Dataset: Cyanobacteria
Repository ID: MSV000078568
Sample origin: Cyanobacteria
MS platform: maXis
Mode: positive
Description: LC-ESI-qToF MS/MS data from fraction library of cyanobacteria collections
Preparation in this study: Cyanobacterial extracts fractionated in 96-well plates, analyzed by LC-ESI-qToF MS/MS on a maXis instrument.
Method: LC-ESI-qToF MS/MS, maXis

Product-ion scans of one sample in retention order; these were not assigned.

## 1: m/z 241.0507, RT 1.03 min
129.051 = 40
134.978 = 34
162.973 = 999
164.031 = 36
164.972 = 91
174.909 = 34
180.984 = 334
182.982 = 37
198.994 = 118
202.890 = 34

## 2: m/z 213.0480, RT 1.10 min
89.979 = 99
97.995 = 239
106.999 = 255
116.005 = 300
117.007 = 94
125.983 = 155
137.000 = 999
146.006 = 707
176.007 = 390
177.010 = 178

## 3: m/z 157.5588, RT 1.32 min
97.995 = 746
106.999 = 533
108.000 = 124
116.004 = 999
116.973 = 115
125.009 = 236
137.000 = 543
138.000 = 173
146.006 = 805
147.006 = 143

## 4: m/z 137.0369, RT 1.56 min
97.995 = 443
98.992 = 104
107.000 = 904
108.016 = 80
109.009 = 105
116.004 = 999
117.001 = 123
125.007 = 105
126.011 = 80
131.007 = 78

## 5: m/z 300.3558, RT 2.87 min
140.145 = 999
162.971 = 466
221.114 = 624
235.163 = 480
236.977 = 434
263.131 = 592
263.734 = 671
275.197 = 723
289.142 = 414
296.017 = 414

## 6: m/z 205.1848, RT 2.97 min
125.039 = 117
148.065 = 112
152.986 = 100
154.063 = 102
157.108 = 117
162.973 = 284
177.081 = 99
178.118 = 999
179.124 = 245
180.985 = 203

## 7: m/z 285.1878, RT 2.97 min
133.099 = 113
148.969 = 121
169.059 = 125
188.989 = 145
205.065 = 140
205.131 = 999
207.094 = 227
208.107 = 116
260.061 = 125
283.083 = 123

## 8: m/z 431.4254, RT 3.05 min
168.066 = 558
169.066 = 441
203.066 = 527
257.152 = 435
322.200 = 644
323.208 = 453
340.209 = 797
341.211 = 466
372.236 = 999
412.281 = 656

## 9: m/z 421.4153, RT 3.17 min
205.132 = 88
279.047 = 96
285.079 = 83
285.102 = 81
288.945 = 78
292.126 = 85
313.729 = 86
361.822 = 83
362.229 = 999
363.234 = 248

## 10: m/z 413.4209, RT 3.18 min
75.981 = 301
109.104 = 326
116.071 = 565
154.184 = 339
175.117 = 999
195.126 = 326
201.057 = 314
219.036 = 345
335.083 = 333
361.221 = 326

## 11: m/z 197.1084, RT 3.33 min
94.100 = 80
134.978 = 130
135.115 = 153
138.045 = 80
163.112 = 119
168.065 = 92
181.121 = 999
182.124 = 109
187.152 = 81
192.976 = 101

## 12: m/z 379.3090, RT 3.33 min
107.087 = 53
181.119 = 101
203.104 = 999
221.113 = 119
251.124 = 53
265.120 = 46
292.161 = 145
333.165 = 79
377.195 = 64
377.229 = 85

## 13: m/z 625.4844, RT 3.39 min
161.056 = 431
189.088 = 458
259.124 = 321
261.109 = 952
335.133 = 306
361.165 = 329
393.185 = 662
459.240 = 341
493.238 = 999
591.310 = 411

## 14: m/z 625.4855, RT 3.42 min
161.057 = 713
257.162 = 333
259.133 = 282
293.139 = 631
321.169 = 317
361.161 = 270
493.241 = 948
591.309 = 999
592.320 = 329
608.311 = 310

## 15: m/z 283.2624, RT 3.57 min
101.002 = 223
123.044 = 179
162.971 = 193
175.960 = 184
203.104 = 999
205.086 = 184
245.093 = 176
253.081 = 187
258.146 = 190
265.177 = 220

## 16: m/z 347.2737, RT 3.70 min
173.059 = 272
179.065 = 320
187.073 = 504
207.101 = 320
225.222 = 294
247.125 = 285
262.156 = 364
301.144 = 999
302.146 = 513
345.207 = 324

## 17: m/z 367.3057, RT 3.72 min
207.098 = 999
221.115 = 266
247.127 = 193
249.118 = 166
279.121 = 160
317.202 = 173
331.192 = 187
333.204 = 688
334.204 = 216
365.203 = 201

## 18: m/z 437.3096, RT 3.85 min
97.018 = 765
211.154 = 740
223.135 = 925
287.129 = 728
319.144 = 999
357.208 = 876
360.216 = 728
435.237 = 789
435.267 = 950
437.312 = 827

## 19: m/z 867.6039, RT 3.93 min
220.103 = 45
346.023 = 41
437.187 = 141
438.201 = 66
453.168 = 999
454.169 = 389
455.167 = 79
456.167 = 63
457.171 = 70
706.800 = 42

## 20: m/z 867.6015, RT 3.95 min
132.993 = 65
227.116 = 62
357.203 = 61
358.195 = 59
437.194 = 87
453.167 = 999
454.172 = 272
455.168 = 164
456.245 = 64
477.258 = 59

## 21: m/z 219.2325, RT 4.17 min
121.070 = 618
131.084 = 483
134.110 = 449
145.104 = 500
150.064 = 449
159.122 = 474
175.011 = 542
178.944 = 864
181.088 = 474
217.103 = 999

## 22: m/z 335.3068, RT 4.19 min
121.101 = 347
135.081 = 389
177.086 = 380
179.960 = 342
257.979 = 460
258.276 = 366
268.118 = 427
291.138 = 432
320.229 = 441
333.203 = 999

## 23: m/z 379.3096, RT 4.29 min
146.071 = 55
185.141 = 59
186.008 = 55
205.086 = 75
209.113 = 84
221.114 = 999
222.119 = 112
245.115 = 74
275.162 = 301
331.656 = 61

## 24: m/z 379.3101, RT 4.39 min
205.083 = 54
221.082 = 20
221.114 = 999
222.117 = 118
223.122 = 44
275.162 = 151
276.165 = 37
333.166 = 167
345.206 = 39

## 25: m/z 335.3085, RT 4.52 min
97.112 = 402
159.112 = 441
164.148 = 363
171.083 = 376
221.114 = 422
255.176 = 526
257.974 = 487
258.280 = 584
307.934 = 389
333.201 = 999

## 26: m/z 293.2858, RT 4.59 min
110.112 = 245
160.134 = 257
196.084 = 237
223.113 = 245
231.215 = 332
271.052 = 237
273.176 = 257
273.217 = 269
275.196 = 999
291.191 = 407

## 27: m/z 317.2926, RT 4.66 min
135.113 = 479
144.998 = 423
162.971 = 507
180.987 = 361
220.999 = 389
226.134 = 513
230.049 = 389
240.986 = 375
299.195 = 832
315.228 = 999

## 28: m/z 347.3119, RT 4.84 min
109.064 = 172
127.112 = 180
139.113 = 194
143.069 = 176
147.032 = 180
175.110 = 187
179.073 = 208
205.121 = 191
345.156 = 212
345.202 = 999

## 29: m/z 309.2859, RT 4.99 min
149.093 = 999
150.097 = 100
166.095 = 184
183.097 = 71
195.097 = 138
207.097 = 207
221.109 = 86
233.191 = 82
235.130 = 379
291.192 = 120

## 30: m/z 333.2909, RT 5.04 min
165.089 = 80
207.098 = 232
217.081 = 107
235.098 = 74
245.148 = 83
246.159 = 999
247.159 = 108
287.164 = 207
313.172 = 74
331.180 = 103
